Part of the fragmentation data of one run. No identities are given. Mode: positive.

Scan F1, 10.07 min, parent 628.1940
mass/charge | 327.252 | 371.235 | 415.304 | 510.456 | 543.078 | 546.191 | 568.106 | 570.152 | 572.287 | 593.132 | 600.814 | 609.528 | 610.488 | 611.445
Relative | 14 | 14 | 68 | 25 | 39 | 20 | 43 | 24 | 16 | 38 | 17 | 41 | 100 | 92

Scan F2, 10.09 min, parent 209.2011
mass/charge | 149.021 | 167.040 | 182.214 | 190.064 | 191.043
Relative | 100 | 51 | 9 | 5 | 95

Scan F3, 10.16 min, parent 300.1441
mass/charge | 116.111 | 198.206 | 199.120 | 210.771 | 214.914 | 215.997 | 229.251 | 239.936 | 240.918 | 244.306 | 255.255 | 264.077 | 282.322 | 283.227
Relative | 10 | 10 | 15 | 8 | 8 | 13 | 12 | 26 | 18 | 11 | 15 | 9 | 100 | 99

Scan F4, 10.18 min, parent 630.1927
mass/charge | 343.289 | 510.293 | 544.993 | 547.987 | 569.278 | 570.253 | 571.412 | 572.237 | 586.106 | 595.256 | 611.593 | 612.501 | 613.494 | 623.992
Relative | 12 | 29 | 21 | 11 | 18 | 12 | 14 | 20 | 12 | 14 | 42 | 100 | 30 | 12

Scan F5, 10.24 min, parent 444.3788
mass/charge | 185.109 | 270.237 | 271.321 | 286.345 | 325.389 | 341.100 | 359.186 | 359.990 | 385.444 | 386.292 | 387.138 | 409.111 | 426.299 | 427.282
Relative | 100 | 7 | 6 | 3 | 3 | 5 | 6 | 4 | 4 | 6 | 3 | 3 | 15 | 12

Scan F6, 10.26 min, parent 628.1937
mass/charge | 312.299 | 341.342 | 355.198 | 415.345 | 540.089 | 542.993 | 567.625 | 568.465 | 569.794 | 570.504 | 592.320 | 609.525 | 610.451 | 611.377
Relative | 16 | 12 | 16 | 45 | 11 | 32 | 25 | 40 | 25 | 21 | 13 | 49 | 100 | 98

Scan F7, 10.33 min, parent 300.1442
mass/charge | 116.069 | 199.042 | 200.169 | 212.190 | 226.002 | 230.265 | 240.071 | 245.096 | 254.178 | 256.885 | 268.264 | 271.319 | 282.322 | 283.244
Relative | 3 | 5 | 8 | 3 | 3 | 3 | 22 | 3 | 7 | 4 | 5 | 16 | 100 | 41

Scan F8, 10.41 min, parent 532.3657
mass/charge | 119.085 | 120.090 | 128.954 | 249.183 | 265.213 | 277.216 | 291.230 | 321.207 | 340.230 | 396.290 | 419.318 | 495.422 | 513.431 | 514.427
Relative | 100 | 33 | 35 | 25 | 25 | 39 | 31 | 26 | 41 | 100 | 30 | 38 | 76 | 43

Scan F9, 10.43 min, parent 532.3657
mass/charge | 291.274 | 396.284 | 397.349 | 401.392 | 447.057 | 447.977 | 474.381 | 477.350 | 486.454 | 495.411 | 496.520 | 513.526 | 514.471 | 515.389
Relative | 14 | 39 | 18 | 13 | 42 | 16 | 18 | 14 | 48 | 43 | 25 | 86 | 100 | 30

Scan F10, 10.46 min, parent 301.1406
mass/charge | 151.188 | 171.113 | 189.156 | 240.270 | 241.108 | 243.066 | 245.137 | 254.760 | 259.195 | 259.997 | 282.326 | 283.239 | 284.275 | 301.145
Relative | 2 | 3 | 2 | 8 | 5 | 3 | 6 | 3 | 3 | 1 | 30 | 21 | 3 | 100

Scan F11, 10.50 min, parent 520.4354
mass/charge | 226.247 | 244.262 | 277.288 | 280.325 | 321.313 | 326.262 | 460.359 | 462.374 | 464.482 | 485.355 | 501.468 | 502.528 | 503.379
Relative | 49 | 31 | 4 | 5 | 5 | 28 | 2 | 3 | 11 | 2 | 3 | 100 | 20

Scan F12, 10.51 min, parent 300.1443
mass/charge | 214.798 | 223.273 | 239.974 | 241.111 | 246.191 | 258.220 | 259.147 | 282.286 | 283.242
Relative | 2 | 2 | 5 | 4 | 2 | 3 | 3 | 100 | 11

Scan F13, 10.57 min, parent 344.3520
mass/charge | 106.055 | 134.018 | 241.271 | 246.983 | 258.894 | 263.037 | 276.976 | 284.234 | 286.009 | 295.260 | 309.361 | 312.336 | 326.171 | 327.285
Relative | 8 | 99 | 8 | 6 | 8 | 11 | 7 | 30 | 16 | 16 | 5 | 19 | 48 | 100

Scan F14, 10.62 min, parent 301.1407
mass/charge | 168.989 | 171.044 | 199.208 | 240.293 | 241.055 | 242.935 | 245.112 | 268.299 | 269.334 | 272.336 | 282.272 | 283.274 | 284.255
Relative | 3 | 2 | 3 | 9 | 9 | 3 | 6 | 100 | 31 | 3 | 17 | 17 | 5

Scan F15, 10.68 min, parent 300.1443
mass/charge | 199.082 | 240.128 | 242.128 | 254.224 | 268.259 | 272.201 | 281.319 | 282.096 | 283.280
Relative | 2 | 2 | 3 | 2 | 100 | 3 | 3 | 7 | 7

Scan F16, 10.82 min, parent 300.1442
mass/charge | 164.920 | 199.063 | 229.180 | 237.153 | 240.141 | 241.068 | 242.011 | 244.239 | 254.266 | 268.275 | 272.308 | 281.189 | 282.201 | 283.134
Relative | 16 | 18 | 18 | 20 | 41 | 24 | 23 | 18 | 17 | 61 | 67 | 20 | 100 | 37

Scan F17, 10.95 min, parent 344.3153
mass/charge | 74.025 | 116.132 | 134.030 | 284.225 | 284.985 | 285.884 | 288.286 | 309.191 | 312.305 | 326.206 | 327.240
Relative | 11 | 4 | 100 | 93 | 3 | 3 | 13 | 3 | 3 | 27 | 20

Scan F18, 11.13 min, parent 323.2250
mass/charge | 96.979 | 151.181 | 169.153 | 196.919 | 239.070 | 263.114 | 265.009 | 266.171 | 277.254 | 287.001 | 288.039 | 291.313 | 305.149 | 305.957
Relative | 21 | 14 | 13 | 12 | 12 | 33 | 41 | 12 | 27 | 21 | 13 | 21 | 100 | 19

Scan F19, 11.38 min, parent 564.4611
mass/charge | 270.274 | 270.927 | 321.192 | 546.471 | 547.387
Relative | 100 | 4 | 23 | 46 | 8

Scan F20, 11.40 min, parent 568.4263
mass/charge | 209.071 | 337.338 | 338.218 | 429.286 | 430.288 | 458.288 | 476.288 | 476.891 | 550.340
Relative | 3 | 3 | 34 | 4 | 10 | 4 | 100 | 3 | 7

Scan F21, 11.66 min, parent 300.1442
mass/charge | 97.047 | 159.054 | 168.182 | 207.164 | 215.848 | 237.916 | 240.105 | 240.892 | 242.002 | 258.038 | 259.034 | 281.745 | 283.202 | 291.256
Relative | 18 | 30 | 29 | 18 | 19 | 29 | 48 | 21 | 41 | 41 | 30 | 78 | 100 | 21

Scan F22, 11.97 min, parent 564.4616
mass/charge | 265.263 | 271.325 | 288.327 | 321.243 | 382.283 | 546.484 | 547.465
Relative | 4 | 5 | 4 | 56 | 4 | 100 | 7

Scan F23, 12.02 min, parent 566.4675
mass/charge | 547.567 | 548.588
Relative | 100 | 9

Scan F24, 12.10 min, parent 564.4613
mass/charge | 270.273 | 321.223 | 546.496
Relative | 100 | 20 | 40

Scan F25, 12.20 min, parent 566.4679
mass/charge | 270.279 | 271.283 | 272.286 | 321.206 | 322.210 | 382.259 | 383.263 | 547.456 | 548.460 | 566.469
Relative | 55 | 57 | 4 | 18 | 25 | 4 | 8 | 18 | 4 | 100

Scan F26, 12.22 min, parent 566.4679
mass/charge | 270.298 | 271.306 | 272.309 | 321.226 | 322.209 | 323.176 | 383.273 | 547.480 | 548.484
Relative | 100 | 99 | 9 | 31 | 37 | 6 | 11 | 76 | 24

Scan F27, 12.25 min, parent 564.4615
mass/charge | 265.160 | 270.264 | 270.945 | 321.209 | 382.254 | 546.451 | 547.417 | 564.467
Relative | 1 | 46 | 1 | 15 | 4 | 22 | 1 | 100

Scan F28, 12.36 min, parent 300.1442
mass/charge | 118.069 | 118.992 | 197.088 | 200.991 | 223.206 | 240.066 | 241.190 | 242.150 | 254.180 | 255.977 | 257.759 | 260.202 | 281.150 | 282.208
Relative | 20 | 10 | 11 | 7 | 6 | 44 | 15 | 16 | 25 | 8 | 6 | 7 | 26 | 100

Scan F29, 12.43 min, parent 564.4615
mass/charge | 265.115 | 270.240 | 321.147 | 382.237 | 508.358 | 546.411 | 547.370
Relative | 2 | 100 | 29 | 4 | 4 | 45 | 2

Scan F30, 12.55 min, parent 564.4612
mass/charge | 270.251 | 270.870 | 321.208 | 382.207 | 546.434
Relative | 100 | 4 | 30 | 5 | 44

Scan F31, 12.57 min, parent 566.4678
mass/charge | 270.280 | 271.283 | 272.286 | 321.207 | 322.210 | 323.213 | 382.259 | 383.263 | 547.457 | 548.460 | 566.469
Relative | 48 | 52 | 5 | 16 | 21 | 3 | 3 | 4 | 15 | 3 | 100

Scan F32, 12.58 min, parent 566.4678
mass/charge | 271.298 | 272.270 | 321.233 | 322.203 | 323.157 | 383.236 | 547.441 | 548.424
Relative | 100 | 9 | 23 | 31 | 4 | 5 | 74 | 15

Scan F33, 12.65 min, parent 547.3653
mass/charge | 128.953 | 133.085 | 255.243 | 265.142 | 321.206 | 322.209 | 348.180 | 364.247 | 371.165 | 374.380 | 392.390 | 413.266 | 528.515 | 529.525
Relative | 5 | 8 | 22 | 9 | 100 | 17 | 6 | 20 | 6 | 10 | 6 | 4 | 11 | 4

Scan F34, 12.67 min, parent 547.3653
mass/charge | 255.246 | 293.137 | 321.212 | 322.212 | 392.465 | 461.844 | 487.192 | 489.180 | 490.387 | 503.120 | 511.128 | 528.473 | 529.422 | 530.349
Relative | 9 | 8 | 57 | 7 | 7 | 11 | 10 | 22 | 7 | 8 | 13 | 58 | 83 | 100

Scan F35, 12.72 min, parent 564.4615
mass/charge | 270.249 | 271.230 | 321.136 | 382.186 | 479.106 | 508.394 | 518.513 | 527.481 | 545.397 | 546.426 | 547.338
Relative | 100 | 6 | 24 | 6 | 3 | 18 | 4 | 3 | 5 | 47 | 19

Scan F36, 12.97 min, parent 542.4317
mass/charge | 115.075 | 169.086 | 170.090 | 197.081 | 198.085 | 270.280 | 271.283 | 272.286 | 288.290 | 289.294 | 297.170 | 298.174 | 523.419 | 542.432
Relative | 2 | 5 | 2 | 10 | 5 | 81 | 100 | 12 | 3 | 3 | 9 | 11 | 3 | 74

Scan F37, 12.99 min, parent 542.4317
mass/charge | 270.332 | 271.213 | 272.153 | 297.133 | 298.117 | 523.429
Relative | 79 | 100 | 12 | 5 | 6 | 2

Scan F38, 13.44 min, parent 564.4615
mass/charge | 265.093 | 270.227 | 507.499 | 508.379 | 509.025 | 546.440
Relative | 2 | 31 | 4 | 100 | 3 | 7

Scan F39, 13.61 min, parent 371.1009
mass/charge | 149.045 | 266.999 | 268.978 | 281.051 | 285.010 | 299.062 | 339.039 | 355.070
Relative | 7 | 100 | 4 | 15 | 96 | 5 | 5 | 99

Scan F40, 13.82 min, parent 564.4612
mass/charge | 221.131 | 265.195 | 270.282 | 270.905 | 508.417 | 546.439 | 564.453
Relative | 3 | 8 | 100 | 2 | 23 | 15 | 61

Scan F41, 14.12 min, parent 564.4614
mass/charge | 237.150 | 265.164 | 270.286 | 288.282 | 507.588 | 508.443 | 536.485 | 546.477
Relative | 3 | 8 | 100 | 3 | 16 | 100 | 5 | 21

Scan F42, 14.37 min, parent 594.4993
mass/charge | 298.311 | 299.314 | 300.317 | 321.207 | 322.210 | 323.212 | 575.487 | 576.491 | 592.488 | 594.500
Relative | 55 | 65 | 6 | 16 | 18 | 2 | 16 | 4 | 5 | 100

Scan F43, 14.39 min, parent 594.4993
mass/charge | 298.367 | 299.327 | 300.293 | 321.246 | 322.228 | 575.515 | 576.495
Relative | 82 | 100 | 12 | 15 | 17 | 60 | 17

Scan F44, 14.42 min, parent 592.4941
mass/charge | 298.283 | 299.276 | 321.163 | 574.479 | 575.450
Relative | 100 | 3 | 19 | 37 | 4

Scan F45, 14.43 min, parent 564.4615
mass/charge | 221.102 | 265.155 | 270.275 | 507.426 | 508.403 | 546.470
Relative | 3 | 12 | 100 | 2 | 26 | 18

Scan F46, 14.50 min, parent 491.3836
mass/charge | 128.954 | 164.920 | 175.113 | 219.173 | 226.253 | 227.256 | 242.248 | 243.252 | 244.264 | 291.195 | 371.164 | 434.358 | 472.413 | 473.418
Relative | 12 | 13 | 5 | 13 | 100 | 21 | 15 | 8 | 24 | 24 | 11 | 5 | 64 | 29

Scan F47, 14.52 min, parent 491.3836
mass/charge | 226.206 | 242.282 | 244.238 | 270.260 | 291.242 | 409.069 | 432.056 | 433.042 | 434.244 | 472.355 | 473.439 | 474.514 | 482.713 | 483.407
Relative | 35 | 9 | 6 | 5 | 7 | 4 | 4 | 17 | 8 | 100 | 55 | 10 | 20 | 9

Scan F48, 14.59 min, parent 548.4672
mass/charge | 219.198 | 270.264 | 305.135 | 492.387 | 530.345
Relative | 18 | 100 | 9 | 9 | 4

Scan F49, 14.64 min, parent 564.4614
mass/charge | 237.160 | 265.156 | 270.267 | 270.977 | 507.603 | 508.406 | 509.180 | 536.478 | 546.451
Relative | 5 | 12 | 100 | 2 | 15 | 72 | 2 | 5 | 28

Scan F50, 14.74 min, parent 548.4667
mass/charge | 219.148 | 270.219 | 270.845 | 272.296 | 305.173 | 394.370 | 492.363 | 530.333
Relative | 21 | 100 | 3 | 2 | 9 | 2 | 12 | 10

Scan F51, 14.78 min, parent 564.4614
mass/charge | 237.097 | 265.095 | 270.247 | 288.293 | 507.451 | 508.381 | 536.470 | 546.424 | 547.340
Relative | 5 | 10 | 100 | 2 | 11 | 82 | 4 | 28 | 3

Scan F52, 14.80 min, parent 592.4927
mass/charge | 265.239 | 299.299 | 321.248 | 322.230 | 382.283 | 574.538 | 575.524
Relative | 5 | 11 | 65 | 3 | 9 | 100 | 10

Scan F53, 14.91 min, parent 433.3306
mass/charge | 99.107 | 127.060 | 141.093 | 148.985 | 275.049 | 289.122 | 293.153 | 307.150 | 320.833 | 322.986 | 375.389 | 415.336 | 416.203
Relative | 19 | 58 | 72 | 35 | 100 | 89 | 20 | 18 | 8 | 5 | 3 | 4 | 9

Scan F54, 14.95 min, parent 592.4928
mass/charge | 298.299 | 299.279 | 321.188 | 382.204 | 574.456 | 575.449 | 592.484
Relative | 56 | 2 | 15 | 2 | 24 | 3 | 100

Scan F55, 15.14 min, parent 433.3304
mass/charge | 85.070 | 99.092 | 127.084 | 141.116 | 149.007 | 275.061 | 289.140 | 293.140 | 307.148 | 320.908 | 322.790 | 375.025 | 415.134 | 416.209
Relative | 38 | 15 | 52 | 68 | 52 | 100 | 96 | 19 | 20 | 12 | 8 | 4 | 10 | 7

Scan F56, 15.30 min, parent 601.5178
mass/charge | 135.070 | 149.062 | 163.085 | 175.186 | 245.229 | 247.220 | 263.200 | 265.181 | 319.212 | 321.318 | 345.225 | 527.533 | 583.462 | 601.514
Relative | 9 | 11 | 11 | 9 | 15 | 16 | 52 | 65 | 56 | 13 | 11 | 22 | 8 | 100

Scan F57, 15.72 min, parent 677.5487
mass/charge | 125.000 | 184.073 | 185.077 | 186.078
Relative | 3 | 100 | 29 | 13

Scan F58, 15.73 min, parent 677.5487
mass/charge | 184.095 | 184.968 | 185.987 | 658.486 | 659.476
Relative | 100 | 20 | 4 | 10 | 4

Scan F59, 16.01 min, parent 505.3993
mass/charge | 329.381 | 393.101 | 405.919 | 420.879 | 445.072 | 447.172 | 448.147 | 461.119 | 462.163 | 486.187 | 487.435 | 488.538 | 496.949 | 505.396
Relative | 11 | 14 | 7 | 9 | 12 | 9 | 6 | 10 | 7 | 9 | 62 | 6 | 100 | 56

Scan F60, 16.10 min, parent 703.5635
mass/charge | 184.058 | 184.984 | 186.021 | 684.566 | 685.550
Relative | 100 | 21 | 4 | 12 | 5

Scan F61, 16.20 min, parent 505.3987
mass/charge | 369.312 | 370.935 | 393.243 | 445.409 | 446.731 | 447.668 | 470.265 | 475.684 | 486.702 | 487.545 | 488.450 | 496.838 | 497.450 | 499.144
Relative | 9 | 6 | 5 | 25 | 9 | 6 | 6 | 12 | 23 | 78 | 16 | 100 | 28 | 6

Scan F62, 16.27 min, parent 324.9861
mass/charge | 223.225 | 261.298 | 264.255 | 267.317 | 278.085 | 279.217 | 289.015 | 292.215 | 293.299 | 297.053 | 306.370 | 307.227 | 308.251 | 310.073
Relative | 14 | 14 | 21 | 9 | 29 | 66 | 13 | 8 | 57 | 16 | 40 | 100 | 18 | 11

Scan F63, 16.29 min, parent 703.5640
mass/charge | 184.040 | 185.036 | 186.016 | 684.554 | 685.540 | 703.559
Relative | 100 | 19 | 4 | 11 | 6 | 3

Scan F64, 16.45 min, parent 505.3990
mass/charge | 274.183 | 329.348 | 349.245 | 420.816 | 441.878 | 445.067 | 447.215 | 447.874 | 461.128 | 473.454 | 486.763 | 487.520 | 495.855 | 496.917
Relative | 5 | 7 | 4 | 10 | 7 | 21 | 5 | 5 | 6 | 4 | 11 | 43 | 6 | 100

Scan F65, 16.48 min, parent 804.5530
mass/charge | 184.048 | 744.524 | 745.533 | 804.554
Relative | 100 | 12 | 12 | 3

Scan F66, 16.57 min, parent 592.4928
mass/charge | 237.143 | 265.163 | 298.302 | 299.066 | 316.355 | 478.368 | 535.630 | 536.428 | 537.368 | 564.476 | 574.457 | 592.485
Relative | 2 | 6 | 87 | 3 | 2 | 2 | 14 | 83 | 2 | 4 | 19 | 100

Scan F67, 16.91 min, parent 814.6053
mass/charge | 97.912 | 146.982 | 184.073 | 243.922 | 346.809 | 523.971 | 548.972 | 609.488 | 626.231 | 631.469 | 755.462 | 790.019 | 795.452
Relative | 4 | 39 | 71 | 4 | 4 | 4 | 4 | 20 | 5 | 100 | 11 | 4 | 4

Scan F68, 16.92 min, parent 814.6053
mass/charge | 631.540 | 755.443 | 756.501 | 796.617
Relative | 13 | 100 | 27 | 3

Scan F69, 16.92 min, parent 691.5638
mass/charge | 125.000 | 184.073 | 185.077 | 186.078
Relative | 4 | 100 | 27 | 11

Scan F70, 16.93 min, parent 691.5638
mass/charge | 184.084 | 184.998 | 186.004 | 672.537 | 673.553
Relative | 100 | 20 | 3 | 12 | 4

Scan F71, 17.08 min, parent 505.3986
mass/charge | 221.229 | 250.250 | 265.083 | 266.253 | 308.071 | 393.266 | 445.436 | 446.685 | 447.304 | 463.378 | 486.580 | 487.498 | 496.998 | 502.349
Relative | 26 | 7 | 13 | 12 | 8 | 6 | 7 | 10 | 11 | 10 | 23 | 30 | 100 | 6

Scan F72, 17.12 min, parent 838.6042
mass/charge | 113.848 | 146.981 | 154.808 | 158.172 | 164.153 | 184.073 | 261.185 | 478.332 | 523.785 | 524.312 | 597.724 | 598.025 | 615.057 | 719.454
Relative | 6 | 8 | 6 | 7 | 6 | 100 | 6 | 12 | 7 | 15 | 7 | 7 | 8 | 6

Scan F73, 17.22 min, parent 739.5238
mass/charge | 119.085 | 146.982 | 184.073 | 194.206 | 312.258 | 462.190 | 554.490 | 555.492 | 556.496 | 579.885 | 591.866 | 598.491 | 679.489 | 680.493
Relative | 73 | 26 | 84 | 5 | 9 | 6 | 19 | 100 | 71 | 5 | 5 | 27 | 35 | 25

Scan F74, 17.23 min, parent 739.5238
mass/charge | 184.016 | 555.547 | 597.561 | 598.536 | 678.518 | 679.481 | 680.501 | 681.481 | 721.561
Relative | 3 | 3 | 6 | 20 | 12 | 100 | 40 | 9 | 3

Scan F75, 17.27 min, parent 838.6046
mass/charge | 478.275 | 502.355 | 524.369 | 653.516 | 655.487 | 775.562 | 778.517 | 779.482 | 780.614 | 791.596 | 802.626 | 803.552 | 804.517 | 820.614
Relative | 6 | 8 | 9 | 52 | 5 | 9 | 100 | 23 | 68 | 4 | 16 | 7 | 5 | 5

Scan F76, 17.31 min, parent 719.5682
mass/charge | 184.034 | 595.497 | 701.586
Relative | 100 | 29 | 20

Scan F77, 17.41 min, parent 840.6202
mass/charge | 321.161 | 502.431 | 546.584 | 655.660 | 657.530 | 756.479 | 778.601 | 780.624 | 781.539 | 782.644 | 804.666 | 805.709 | 806.721 | 822.724
Relative | 3 | 10 | 14 | 4 | 12 | 2 | 3 | 4 | 23 | 100 | 15 | 10 | 3 | 4

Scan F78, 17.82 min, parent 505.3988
mass/charge | 263.187 | 267.109 | 281.238 | 283.204 | 329.213 | 445.227 | 446.312 | 447.211 | 461.754 | 486.560 | 487.366 | 488.207 | 496.766 | 497.430
Relative | 9 | 9 | 12 | 11 | 11 | 20 | 8 | 15 | 9 | 21 | 70 | 18 | 100 | 21

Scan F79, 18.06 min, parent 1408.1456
mass/charge | 685.591 | 686.604 | 703.809 | 704.608 | 705.471 | 717.601 | 718.583 | 886.734 | 887.631 | 888.562
Relative | 3 | 3 | 100 | 76 | 17 | 3 | 3 | 47 | 66 | 15

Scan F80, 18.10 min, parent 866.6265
mass/charge | 521.499 | 683.500 | 807.584 | 808.666 | 828.611 | 848.592 | 866.632
Relative | 2 | 3 | 17 | 100 | 6 | 14 | 4

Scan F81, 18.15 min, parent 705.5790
mass/charge | 184.098 | 185.018 | 186.054 | 686.598 | 687.592
Relative | 100 | 19 | 2 | 13 | 3

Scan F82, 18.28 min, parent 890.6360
mass/charge | 488.374 | 504.452 | 550.333 | 707.461 | 754.529 | 755.600 | 770.628 | 805.605 | 830.645 | 831.539 | 832.579 | 854.612 | 855.751 | 872.699
Relative | 6 | 6 | 6 | 11 | 32 | 6 | 5 | 38 | 32 | 31 | 100 | 12 | 8 | 14

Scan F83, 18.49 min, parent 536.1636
mass/charge | 147.066 | 149.045 | 221.084 | 223.064 | 239.095 | 281.051 | 299.062 | 326.966 | 341.018 | 344.977 | 355.070 | 359.029 | 415.037 | 503.108
Relative | 21 | 33 | 12 | 9 | 2 | 100 | 40 | 14 | 16 | 10 | 2 | 6 | 43 | 3

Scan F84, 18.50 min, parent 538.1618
mass/charge | 281.049 | 282.064 | 283.051 | 301.041 | 504.107 | 505.112 | 520.140 | 521.133 | 521.824
Relative | 10 | 6 | 12 | 2 | 8 | 43 | 21 | 100 | 2

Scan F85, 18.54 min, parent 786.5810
mass/charge | 125.000 | 184.073 | 185.077 | 186.078 | 187.081 | 645.485
Relative | 5 | 100 | 43 | 43 | 10 | 5

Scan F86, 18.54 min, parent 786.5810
mass/charge | 184.045 | 185.017 | 186.012 | 187.051 | 188.102 | 645.526 | 743.433
Relative | 100 | 50 | 44 | 12 | 2 | 21 | 28

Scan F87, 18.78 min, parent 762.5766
mass/charge | 125.000 | 184.073 | 185.077 | 186.078 | 187.081
Relative | 4 | 100 | 40 | 37 | 8

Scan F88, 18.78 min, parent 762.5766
mass/charge | 184.044 | 185.049 | 186.052 | 187.043
Relative | 100 | 46 | 41 | 6

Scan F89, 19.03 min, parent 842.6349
mass/charge | 146.982 | 184.073 | 464.503 | 502.333 | 513.239 | 596.647 | 637.519 | 642.788 | 659.500 | 783.491 | 839.012
Relative | 36 | 59 | 2 | 2 | 3 | 2 | 18 | 2 | 100 | 13 | 2

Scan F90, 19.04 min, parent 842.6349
mass/charge | 659.455 | 783.454 | 784.525
Relative | 13 | 100 | 37

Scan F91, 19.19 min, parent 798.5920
mass/charge | 184.017 | 185.023 | 186.013 | 674.553 | 739.618 | 798.598
Relative | 100 | 22 | 7 | 2 | 4 | 11

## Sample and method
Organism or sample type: Homo sapiens
Study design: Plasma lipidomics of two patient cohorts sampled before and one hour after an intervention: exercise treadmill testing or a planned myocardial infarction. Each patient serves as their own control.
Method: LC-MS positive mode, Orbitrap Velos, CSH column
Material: plasma
Extract: modified Folch chloroform/methanol
Title: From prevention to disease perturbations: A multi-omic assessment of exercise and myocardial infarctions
